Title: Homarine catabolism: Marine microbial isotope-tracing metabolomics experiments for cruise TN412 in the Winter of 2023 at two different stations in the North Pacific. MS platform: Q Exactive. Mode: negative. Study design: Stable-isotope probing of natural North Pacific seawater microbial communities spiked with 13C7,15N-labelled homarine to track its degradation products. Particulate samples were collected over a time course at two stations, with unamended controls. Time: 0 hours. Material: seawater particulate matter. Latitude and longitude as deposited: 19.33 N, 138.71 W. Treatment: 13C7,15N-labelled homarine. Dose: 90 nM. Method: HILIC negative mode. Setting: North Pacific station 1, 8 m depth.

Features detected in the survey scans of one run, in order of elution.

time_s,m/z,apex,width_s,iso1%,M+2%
677,462.990,5.1e4,10,45,89
677,355.985,5.1e4,10,-,-
677,199.970,3.9e4,14,-,-
677,838.007,3.8e4,19,-,-
677,836.009,3.6e4,5,-,-
677,358.981,2.5e4,7,-,-
677,498.992,2.5e4,8,-,-
677,516.991,2.2e4,7,-,-
677,489.492,2.1e4,15,-,-
677,623.996,2.1e4,10,-,-
677,658.668,2.0e4,7,-,-
677,116.034,2.0e4,29,-,-
677,435.489,2.0e4,9,-,-
677,228.866,1.9e4,15,-,-
677,466.984,1.6e4,10,-,-
677,437.487,1.6e4,5,-,-
677,302.981,1.2e4,6,-,-
678,197.973,1.7e5,12,-,-
678,301.983,7.5e4,11,-,-
678,108.919,6.3e4,15,-,-
678,354.986,4.6e4,12,-,-
678,299.986,4.0e4,12,-,-
678,409.986,3.9e4,9,-,-
678,130.050,2.9e4,21,-,-
678,179.056,2.8e4,7,-,-
678,327.486,2.2e4,19,-,-
678,252.974,2.1e4,10,-,-
678,436.488,2.0e4,10,-,-
678,595.500,2.0e4,10,-,-
678,834.678,1.9e4,8,-,-
678,383.485,1.8e4,14,-,-
678,148.891,1.8e4,32,-,-
679,286.880,7.4e4,44,-,-
679,112.998,7.0e4,28,-,-
679,98.973,4.8e4,39,-,-
679,357.982,3.3e4,13,-,-
679,461.992,3.1e4,8,-,-
679,517.991,2.7e4,12,-,-
679,144.991,2.1e4,17,-,-
680,63.991,7.5e4,20,-,-
